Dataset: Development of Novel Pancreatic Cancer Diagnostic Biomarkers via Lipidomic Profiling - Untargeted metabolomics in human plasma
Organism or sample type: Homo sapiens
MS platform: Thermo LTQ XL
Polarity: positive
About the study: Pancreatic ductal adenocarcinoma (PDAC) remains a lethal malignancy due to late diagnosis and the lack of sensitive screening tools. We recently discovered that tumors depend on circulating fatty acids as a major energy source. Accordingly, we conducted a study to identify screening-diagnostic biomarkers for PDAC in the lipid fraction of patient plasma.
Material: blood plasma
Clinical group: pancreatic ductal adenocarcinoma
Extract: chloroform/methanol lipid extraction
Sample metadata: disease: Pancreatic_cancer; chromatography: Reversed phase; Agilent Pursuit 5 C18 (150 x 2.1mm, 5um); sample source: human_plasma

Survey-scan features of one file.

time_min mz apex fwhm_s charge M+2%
7.40 786.598 8.3e5 12 1 -
7.48 272.294 5.8e5 10 - -
7.50 258.278 2.2e6 32 - -
7.51 301.140 4.0e6 9 1 -
7.51 157.083 3.8e5 6 - -
7.52 281.171 8.4e5 9 - -
7.52 309.202 3.5e5 5 - -
7.52 260.192 3.2e5 8 - -
7.63 812.614 3.6e5 4 - -
7.69 480.512 2.6e6 10 1 -
7.75 279.158 1.1e7 18 1 -
7.75 259.189 3.0e6 36 1 -
7.75 287.221 5.1e5 25 - -
7.75 135.101 5.0e5 52 - -
7.75 304.247 4.4e5 16 - -
7.76 205.085 2.1e6 19 - -
7.76 199.168 5.3e5 68 - -
7.79 391.283 7.1e5 16 - -
7.83 157.083 3.6e5 5 - -
7.89 195.035 2.9e5 16 - -
7.93 759.636 4.6e5 6 - -
8.01 788.614 4.4e5 7 1 -
8.11 811.666 3.8e5 8 - -
8.26 157.083 4.5e5 12 - -
8.35 149.023 1.7e6 49 - -
8.38 391.283 6.9e5 49 - -
8.39 270.315 4.5e6 17 1 -
8.56 564.460 6.3e5 30 - -
8.57 287.313 3.4e6 34 - -
8.61 286.309 1.8e7 34 - -
8.61 157.083 4.9e5 4 - -
8.72 508.543 2.8e6 10 1 -
8.86 199.168 4.6e5 7 - -
8.92 157.083 5.0e5 21 - -
8.93 301.140 5.5e6 51 1 -
8.93 281.171 1.0e6 52 - -
8.93 309.202 4.6e5 10 - -
9.03 464.449 1.2e6 9 - -
9.05 463.446 4.3e6 9 - -
9.08 813.682 5.2e5 10 - -
9.13 122.125 4.8e5 62 - -
9.20 199.168 4.6e5 59 - -
9.21 135.101 4.2e5 25 - -
9.56 287.313 9.3e5 8 - -
9.73 135.101 3.8e5 2 - -
9.81 287.312 8.3e5 9 - -
9.86 149.023 2.0e6 495 - -
10.02 536.575 1.2e6 13 - -
10.02 287.313 8.4e5 16 - -
10.13 280.161 1.8e6 489 - -
10.16 199.169 4.6e5 12 - -
10.21 135.101 4.1e5 5 - -
10.27 287.298 7.7e5 4 - -
10.27 122.125 5.0e5 6 - -
10.29 287.313 7.5e5 14 - -
10.41 122.125 4.5e5 11 - -
10.47 135.101 4.1e5 13 - -
10.67 287.313 7.5e5 28 - -
10.67 135.101 4.5e5 7 - -
10.76 287.297 6.9e5 4 - -
10.82 258.278 2.5e6 109 - -
10.82 122.125 4.6e5 8 - -
11.01 287.313 7.0e5 4 - -
11.09 83.046 4.4e5 5 - -
11.11 287.296 6.8e5 6 - -
11.26 135.101 4.3e5 34 - -
11.36 122.125 3.9e5 8 - -
11.63 122.125 3.9e5 7 - -
11.68 287.312 7.2e5 31 - -
11.85 287.312 8.2e5 3 - -
11.86 185.092 4.1e5 4 - -
11.94 287.301 8.2e5 13 - -
11.96 185.092 4.0e5 6 - -
12.12 209.051 9.2e5 494 - -
12.16 413.265 4.1e5 14 - -
12.24 287.312 7.2e5 9 - -
12.25 135.101 3.8e5 11 - -
12.29 122.125 3.8e5 4 - -
12.35 413.265 3.7e5 8 - -
12.46 287.313 6.4e5 14 - -
12.52 199.168 3.4e5 4 - -
12.64 199.168 4.0e5 3 - -
12.68 367.335 1.2e6 16 - -
12.68 369.350 4.6e5 5 - -
12.89 413.265 3.6e5 21 - -
13.07 260.193 3.1e5 4 - -
13.07 304.247 3.5e5 20 - -
13.27 122.125 4.7e5 56 - -
13.47 413.265 3.7e5 4 - -
13.49 135.101 4.1e5 95 - -
13.51 533.524 1.3e6 14 1 -
13.69 122.125 4.2e5 14 - -
14.01 122.125 4.0e5 14 - -
14.16 122.125 3.7e5 16 - -
14.45 304.247 4.1e5 113 - -
14.84 309.203 8.4e5 348 - -
14.91 413.265 5.2e5 106 - -
14.92 301.140 1.0e7 345 1 -
14.92 281.171 2.0e6 473 - -
15.02 122.125 3.5e5 5 - -
15.03 185.092 4.8e5 250 - -
15.57 369.350 6.2e5 42 - -
15.95 260.192 3.2e5 7 - -
16.06 325.309 3.3e5 5 - -
16.26 279.158 1.1e7 493 - -
16.26 287.221 4.9e5 260 - -
16.26 122.125 4.4e5 65 - -
16.27 205.085 2.0e6 496 - -
16.27 391.283 8.3e5 92 - -
16.27 199.169 4.5e5 272 - -
16.36 304.247 4.1e5 41 - -
16.40 413.265 5.6e5 86 - -
16.82 304.247 3.4e5 9 - -
17.15 185.092 4.4e5 55 - -
17.27 195.035 5.6e5 21 - -
17.40 466.533 5.0e5 5 - -
17.53 226.951 2.6e6 9 - -
17.53 90.976 2.2e6 9 - -
17.54 158.963 2.3e6 9 - -
17.54 118.122 7.4e5 9 - -
17.56 157.083 1.4e6 21 - -
17.57 83.046 3.7e6 11 - -
17.57 104.115 8.3e5 18 - -
17.66 189.096 3.1e7 9 1 15
17.66 205.074 2.8e7 10 1 -
17.66 145.017 2.3e7 10 - -
17.66 129.039 7.4e6 9 - -
17.66 177.043 2.5e6 10 - -
17.66 147.050 1.3e6 2 - -
17.67 161.065 6.6e6 9 - -
17.67 191.022 4.3e6 7 - -
17.67 274.974 1.6e6 7 - -
17.67 303.077 1.3e6 4 - -
17.69 259.025 2.7e6 5 - -
17.81 83.046 7.6e5 93 - -
17.81 121.122 3.9e7 23 - -
17.94 149.023 7.8e5 12 - -
18.09 199.168 4.7e5 6 - -
18.26 121.122 4.7e7 8 - -
18.26 62.068 6.2e5 12 - -
18.34 149.050 6.7e5 5 - -
18.40 149.023 6.7e5 3 - -
18.41 121.122 4.7e7 23 - -
18.68 199.168 6.3e5 5 - -
18.72 121.122 4.2e7 27 - -
19.50 83.046 7.1e5 18 - -
19.70 260.192 5.8e5 12 - -
19.80 302.143 5.8e5 4 - -
19.88 121.122 4.7e7 46 - -
19.89 83.046 6.7e5 14 - -
